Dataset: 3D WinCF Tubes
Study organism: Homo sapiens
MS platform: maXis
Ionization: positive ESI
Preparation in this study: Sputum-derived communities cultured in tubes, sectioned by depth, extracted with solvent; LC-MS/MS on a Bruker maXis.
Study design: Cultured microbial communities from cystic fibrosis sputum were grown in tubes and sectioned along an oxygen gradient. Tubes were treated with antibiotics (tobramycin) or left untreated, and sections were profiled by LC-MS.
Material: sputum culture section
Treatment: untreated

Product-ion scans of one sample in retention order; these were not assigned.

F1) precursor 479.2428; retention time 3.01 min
91.037(20.7%),110.069(40.6%),116.067(41.7%)
171.076(38.3%),173.090(27.4%),211.106(22.8%)
251.112(73.5%),251.145(20.5%),252.112(23.3%)
264.138(17.1%),274.124(19.8%),286.139(100.0%)
290.120(24.7%),291.128(22.4%),308.136(20.5%)
336.668(37.1%),377.192(26.0%),383.192(55.3%)
405.185(41.5%),438.234(17.7%),439.234(21.7%)
460.013(17.1%)

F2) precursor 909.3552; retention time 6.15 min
147.060(6.6%),184.071(5.9%),306.091(6.6%)
307.982(7.4%),363.981(5.9%),401.041(6.0%)
426.201(6.7%),436.830(6.2%),437.193(100.0%)
438.199(23.5%),471.161(6.4%),490.141(6.8%)
491.136(20.2%),492.143(8.6%),492.983(5.9%)
493.169(6.0%),495.151(30.7%),496.157(14.5%)
497.156(10.9%),499.166(25.8%),500.170(6.2%)
697.197(6.4%)

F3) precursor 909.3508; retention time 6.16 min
165.159(9.1%),198.100(8.8%),309.236(8.2%)
312.263(8.3%),332.158(8.3%),340.288(9.6%)
356.060(9.1%),404.216(8.2%),411.474(8.3%)
437.195(100.0%),438.194(29.2%),491.140(15.6%)
491.180(9.0%),492.133(13.2%),495.146(18.3%)
496.159(15.9%),497.152(10.8%),499.161(25.4%)
500.175(8.7%),530.751(8.5%),597.410(8.7%)
740.080(8.8%)

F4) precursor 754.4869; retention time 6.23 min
173.093(5.7%),180.130(4.3%),184.072(18.8%)
252.262(4.3%),284.847(5.2%),288.357(6.2%)
306.327(5.1%),317.710(6.0%),356.942(4.8%)
367.356(5.1%),383.027(4.7%),434.929(5.8%)
435.111(5.7%),437.190(100.0%),437.276(9.8%)
438.197(28.3%),439.189(6.3%),440.205(6.2%)
466.843(4.4%),494.140(4.4%),497.065(6.1%)
642.049(4.5%)

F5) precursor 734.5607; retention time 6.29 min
90.061(14.1%),184.071(100.0%),185.075(26.6%)
193.082(11.6%),257.190(14.8%),266.187(11.2%)
310.254(11.6%),314.985(12.8%),318.292(11.9%)
319.073(13.0%),334.717(12.3%),380.883(14.8%)
392.095(12.1%),437.189(14.5%),520.932(11.9%)
549.498(11.2%),575.502(11.2%),576.222(14.3%)
583.282(13.9%),592.546(11.4%),615.364(13.0%)
623.399(11.4%)

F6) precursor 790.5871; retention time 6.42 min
99.079(15.8%),117.083(14.7%),123.111(15.1%)
132.174(13.2%),149.129(16.1%),162.042(12.3%)
175.129(16.3%),184.072(100.0%),233.173(38.8%)
256.158(14.0%),296.954(12.5%),309.211(13.0%)
335.008(12.5%),337.281(13.0%),341.226(12.5%)
349.255(12.5%),370.193(14.7%),391.930(13.0%)
463.945(14.2%),492.767(18.4%),605.558(12.8%)
785.624(12.8%)

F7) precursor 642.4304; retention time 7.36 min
89.057(5.2%),133.085(6.3%),175.086(6.1%)
189.015(4.9%),221.133(6.6%),266.959(5.9%)
281.082(6.5%),282.878(4.8%),301.140(24.7%)
302.143(9.4%),319.234(7.0%),345.236(4.6%)
350.292(4.9%),363.284(5.4%),364.280(100.0%)
364.335(9.4%),365.282(17.1%),366.282(13.5%)
405.306(5.0%),440.277(5.4%),639.404(10.0%)
640.411(8.0%)

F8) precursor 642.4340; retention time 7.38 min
106.028(11.0%),109.097(11.6%),133.082(12.3%)
177.108(14.6%),195.971(12.3%),215.086(14.4%)
216.929(12.5%),221.137(11.4%),241.210(12.2%)
265.154(13.1%),276.217(13.8%),280.236(11.6%)
301.140(72.3%),302.143(18.1%),364.281(100.0%)
365.284(32.5%),366.289(12.2%),415.266(12.2%)
459.276(16.6%),466.028(12.2%),639.400(26.0%)
640.412(25.8%)

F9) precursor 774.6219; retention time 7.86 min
139.149(7.0%),163.142(6.1%),164.009(7.1%)
184.071(100.0%),185.077(13.7%),186.081(7.0%)
247.240(6.3%),264.293(7.2%),295.220(6.6%)
339.286(6.3%),353.316(6.7%),392.315(9.4%)
394.058(5.9%),412.996(7.2%),464.286(7.4%)
466.333(6.4%),477.277(7.3%),604.534(7.0%)
630.532(6.5%),633.578(12.8%),714.446(6.4%)
736.607(7.6%)

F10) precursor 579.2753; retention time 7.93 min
109.099(9.2%),121.094(9.0%),155.012(10.7%)
191.065(9.4%),198.091(9.7%),209.058(9.2%)
216.084(10.5%),226.995(12.7%),232.060(10.0%)
233.115(11.7%),239.234(11.5%),295.209(11.9%)
329.893(8.9%),339.117(9.7%),413.186(13.7%)
427.832(8.9%),440.431(9.0%),441.428(8.9%)
495.281(9.2%),561.269(10.9%),577.395(10.5%)
579.275(100.0%)

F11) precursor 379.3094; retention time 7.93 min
80.943(6.4%),93.065(5.2%),105.063(5.8%)
144.077(5.1%),182.079(11.2%),183.088(10.7%)
184.074(14.2%),195.089(6.3%),196.103(6.5%)
210.957(6.5%),232.100(7.7%),235.150(4.9%)
264.263(6.1%),269.757(6.0%),280.193(6.0%)
311.175(6.2%),320.274(5.8%),348.245(5.3%)
359.260(6.1%),377.229(6.5%),377.310(5.7%)
379.310(100.0%)

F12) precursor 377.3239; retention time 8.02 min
81.067(69.2%),136.928(61.5%),169.073(67.0%)
176.109(59.3%),182.082(58.3%),184.071(79.1%)
186.906(68.1%),190.055(38.5%),202.175(64.8%)
215.106(45.0%),219.128(63.7%),237.142(80.2%)
239.139(40.6%),264.262(54.9%),268.000(45.0%)
272.228(47.2%),290.935(58.3%),319.193(53.9%)
321.225(40.6%),335.190(100.0%),337.275(46.1%)
343.222(52.7%)

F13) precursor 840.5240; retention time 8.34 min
68.936(13.4%),86.094(14.0%),140.070(11.9%)
184.072(100.0%),185.072(32.1%),277.209(14.9%)
486.280(14.6%),506.143(13.4%),577.517(35.4%)
578.526(19.1%),630.661(13.0%),640.318(13.8%)
723.481(24.4%),778.558(12.3%),778.606(19.8%)
780.581(12.1%),782.440(12.3%),782.567(29.7%)
783.571(23.1%),795.606(12.7%),837.519(13.0%)
838.702(17.2%)

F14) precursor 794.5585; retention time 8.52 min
139.107(11.2%),146.981(19.8%),184.071(100.0%)
185.075(16.1%),185.096(11.1%),495.400(23.2%)
496.408(13.9%),535.439(18.1%),605.543(24.8%)
606.551(18.6%),615.488(14.1%),617.512(14.1%)
618.419(11.7%),618.501(14.6%),635.525(21.8%)
636.514(16.9%),651.544(21.3%),653.544(13.9%)
654.557(14.8%),725.557(24.3%),737.476(11.9%)
737.483(15.4%)

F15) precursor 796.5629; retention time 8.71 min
86.091(9.5%),99.077(9.2%),113.091(10.2%)
146.979(15.5%),162.955(9.4%),163.097(10.2%)
184.070(100.0%),184.106(10.1%),185.076(14.8%)
194.108(9.4%),194.998(9.9%),207.137(9.1%)
472.402(14.9%),613.494(13.5%),614.470(10.2%)
618.550(11.1%),651.536(10.5%),654.551(10.9%)
659.590(9.8%),660.582(12.6%),723.506(11.8%)
737.555(13.2%)

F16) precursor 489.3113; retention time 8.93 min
126.095(9.5%),137.035(15.4%),137.052(11.5%)
142.075(12.1%),143.979(10.1%),149.097(10.5%)
183.118(8.9%),184.071(12.3%),196.166(10.3%)
200.063(9.1%),201.043(13.9%),251.127(9.7%)
267.073(9.5%),298.236(11.5%),331.282(8.9%)
355.322(10.9%),368.287(8.5%),376.288(8.5%)
432.346(9.1%),470.347(13.9%),487.331(9.1%)
489.313(100.0%)

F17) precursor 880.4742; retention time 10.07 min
85.098(15.5%),98.982(17.3%),184.073(33.0%)
195.001(15.9%),261.065(15.0%),264.303(15.0%)
265.947(15.7%),268.008(17.1%),283.289(18.7%)
284.000(16.2%),305.979(100.0%),306.986(30.0%)
307.986(15.5%),579.271(14.8%),603.536(18.9%)
742.560(15.9%),808.578(20.3%),810.659(18.0%)
814.439(15.5%),878.621(14.8%),878.695(18.2%)
880.473(18.2%)

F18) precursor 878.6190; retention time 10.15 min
135.960(17.1%),184.070(21.8%),185.079(16.3%)
252.269(21.1%),264.267(58.8%),265.266(19.2%)
268.002(20.1%),272.266(26.3%),283.997(34.8%)
284.999(22.3%),305.981(55.7%),518.493(78.4%)
519.492(58.3%),520.486(17.3%),536.506(100.0%)
537.503(40.0%),538.501(28.0%),603.532(16.8%)
605.551(19.4%),698.559(21.8%),860.620(22.5%)
863.509(17.1%)

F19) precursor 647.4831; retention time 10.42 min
69.096(13.4%),111.117(15.6%),121.099(16.8%)
124.995(13.2%),166.094(16.6%),176.067(17.5%)
176.143(16.1%),184.070(30.0%),190.110(17.5%)
221.133(15.6%),254.231(15.3%),264.269(22.8%)
265.279(28.5%),335.222(18.2%),339.759(13.4%)
393.249(12.7%),508.436(18.5%),585.378(13.7%)
627.476(13.4%),645.464(20.1%),645.522(22.1%)
647.483(100.0%)

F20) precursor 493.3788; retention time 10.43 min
126.017(9.7%),155.010(9.4%),188.074(14.8%)
212.239(12.8%),251.049(9.4%),253.033(16.6%)
264.734(10.0%),309.146(9.4%),313.178(10.0%)
318.793(11.8%),322.220(9.9%),365.166(13.5%)
405.327(100.0%),406.329(34.2%),433.322(64.7%)
434.321(26.1%),447.225(9.2%),451.327(36.0%)
454.356(10.0%),462.402(9.2%),477.297(10.8%)
493.381(15.4%)

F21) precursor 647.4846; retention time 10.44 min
91.053(14.9%),95.082(14.2%),97.101(14.0%)
157.118(12.2%),172.083(12.6%),184.070(23.5%)
219.172(14.0%),252.260(12.6%),262.249(24.2%)
264.264(41.5%),278.230(14.2%),310.202(13.5%)
313.284(12.2%),335.218(26.4%),354.338(12.0%)
391.240(19.4%),462.894(15.8%),519.379(19.2%)
532.517(15.1%),644.512(15.6%),645.464(17.4%)
647.489(100.0%)

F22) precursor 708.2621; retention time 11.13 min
123.038(7.9%),143.103(9.1%),164.003(13.1%)
164.043(7.9%),184.071(37.6%),185.076(11.4%)
186.077(10.2%),243.178(8.4%),304.216(9.1%)
332.376(8.9%),571.464(8.4%),641.511(10.8%)
653.202(22.7%),667.238(100.0%),668.239(38.6%)
669.235(66.5%),670.235(24.8%),671.257(8.4%)
685.246(12.0%),705.463(8.3%),705.669(10.6%)
706.632(10.6%)

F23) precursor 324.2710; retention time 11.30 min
81.069(10.9%),98.002(9.1%),99.011(16.8%)
100.010(6.8%),101.967(8.3%),112.019(20.7%)
113.026(6.0%),150.083(8.6%),158.965(8.9%)
168.078(4.3%),177.110(7.5%),177.134(9.1%)
180.081(4.1%),200.151(6.6%),203.194(5.5%)
235.124(8.3%),235.981(4.1%),242.203(8.9%)
255.164(6.8%),266.204(5.0%),267.029(7.1%)
324.272(100.0%)

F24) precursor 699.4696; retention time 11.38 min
52.018(12.3%),119.082(64.3%),133.085(9.1%)
166.086(9.0%),184.071(100.0%),185.078(10.5%)
200.122(8.3%),285.243(8.1%),286.177(9.5%)
299.312(8.1%),310.019(9.1%),326.261(10.3%)
334.197(9.5%),360.210(10.6%),370.350(8.6%)
399.248(8.1%),417.269(10.8%),420.267(9.3%)
577.521(10.6%),629.477(15.8%),695.622(9.1%)
697.591(9.5%)

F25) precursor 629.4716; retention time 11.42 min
127.110(9.2%),148.118(8.9%),151.109(9.1%)
177.112(9.4%),184.138(7.1%),277.212(9.1%)
279.092(7.1%),279.225(8.1%),307.849(7.4%)
311.262(8.3%),313.263(10.0%),314.274(12.7%)
317.205(62.2%),320.259(9.1%),324.270(9.7%)
339.316(7.2%),340.326(8.0%),343.211(9.2%)
352.311(7.7%),591.491(8.9%),627.618(12.4%)
629.474(100.0%)

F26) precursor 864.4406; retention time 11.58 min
94.045(13.8%),119.084(26.1%),133.057(11.6%)
136.090(13.5%),141.069(16.4%),186.121(18.5%)
226.947(11.4%),235.023(13.1%),264.196(13.3%)
275.042(14.0%),360.965(11.9%),429.250(19.5%)
430.253(31.8%),529.086(12.4%),575.326(12.6%)
667.497(13.8%),710.911(15.4%),796.566(12.6%)
799.520(14.7%),806.579(12.1%),862.667(11.6%)
864.443(100.0%)

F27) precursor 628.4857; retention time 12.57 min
47.947(10.9%),110.119(8.5%),116.089(9.6%)
131.031(9.2%),133.087(11.1%),161.130(8.0%)
190.914(10.3%),247.987(8.4%),263.238(8.4%)
284.264(9.6%),299.305(8.4%),314.274(11.1%)
390.439(8.5%),396.108(9.5%),443.026(8.8%)
467.372(9.5%),560.498(100.0%),560.623(8.2%)
561.500(49.0%),562.506(15.6%),563.521(9.3%)
585.527(10.4%)

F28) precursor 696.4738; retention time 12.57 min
101.068(8.6%),131.031(10.2%),218.910(9.1%)
246.225(9.5%),264.269(11.1%),359.211(8.6%)
555.418(9.8%),559.992(8.6%),560.499(100.0%)
561.031(10.9%),561.449(9.0%),561.506(24.3%)
578.511(9.3%),597.478(10.7%),598.489(8.8%)
626.580(10.0%),631.540(9.7%),693.460(11.8%)
693.533(9.3%),694.198(9.5%),694.477(9.0%)
694.632(15.3%)

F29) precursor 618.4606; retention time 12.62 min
80.945(10.3%),90.971(9.2%),101.074(10.1%)
137.134(9.4%),149.127(8.2%),162.991(9.4%)
177.111(8.6%),247.203(8.7%),309.272(11.8%)
334.322(8.1%),367.145(8.1%),430.338(8.7%)
463.951(9.6%),493.416(9.4%),540.891(8.4%)
560.503(100.0%),560.586(12.7%),561.509(39.0%)
562.501(16.1%),562.857(10.8%),616.582(22.4%)
618.453(8.9%)

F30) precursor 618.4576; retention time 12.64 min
80.947(10.6%),107.080(9.5%),121.098(13.0%)
270.996(8.1%),282.273(7.9%),337.340(8.3%)
359.075(8.6%),379.135(9.3%),391.827(8.5%)
413.000(11.3%),432.400(9.0%),500.511(7.9%)
510.558(10.9%),536.938(7.9%),553.559(9.2%)
560.501(100.0%),561.506(21.5%),572.549(11.6%)
573.353(12.0%),615.443(10.8%),615.574(15.0%)
616.587(9.2%)

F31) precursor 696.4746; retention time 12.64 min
87.040(5.8%),98.068(6.0%),135.111(5.6%)
139.034(4.9%),153.051(5.8%),264.271(6.0%)
311.316(4.7%),319.218(5.4%),502.835(6.0%)
552.956(5.3%),559.865(6.0%),560.502(100.0%)
561.503(48.6%),562.507(6.1%),564.307(4.8%)
582.481(5.3%),616.553(4.8%),640.557(4.8%)
663.461(4.9%),686.218(5.1%),694.628(6.7%)
694.706(5.6%)

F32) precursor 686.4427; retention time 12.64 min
59.934(9.2%),97.096(10.7%),133.086(9.1%)
177.163(11.4%),181.199(7.5%),264.262(16.5%)
266.174(10.0%),317.206(10.2%),337.354(8.9%)
349.281(8.9%),398.124(7.4%),426.349(8.8%)
429.276(7.5%),531.782(9.1%),549.489(9.2%)
560.385(7.8%),560.498(100.0%),561.503(50.3%)
563.562(8.6%),682.609(9.1%),683.525(10.0%)
684.638(8.9%)

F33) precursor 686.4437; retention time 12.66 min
85.096(10.3%),120.965(12.4%),184.076(10.5%)
265.273(9.8%),325.302(11.9%),333.837(9.4%)
341.335(11.5%),459.276(10.1%),485.158(12.8%)
496.910(9.8%),519.259(12.4%),540.554(9.9%)
549.553(12.0%),560.497(100.0%),560.558(25.2%)
560.705(10.7%),561.501(36.3%),562.497(20.8%)
587.524(10.5%),617.348(9.4%),682.592(10.9%)
684.600(10.5%)
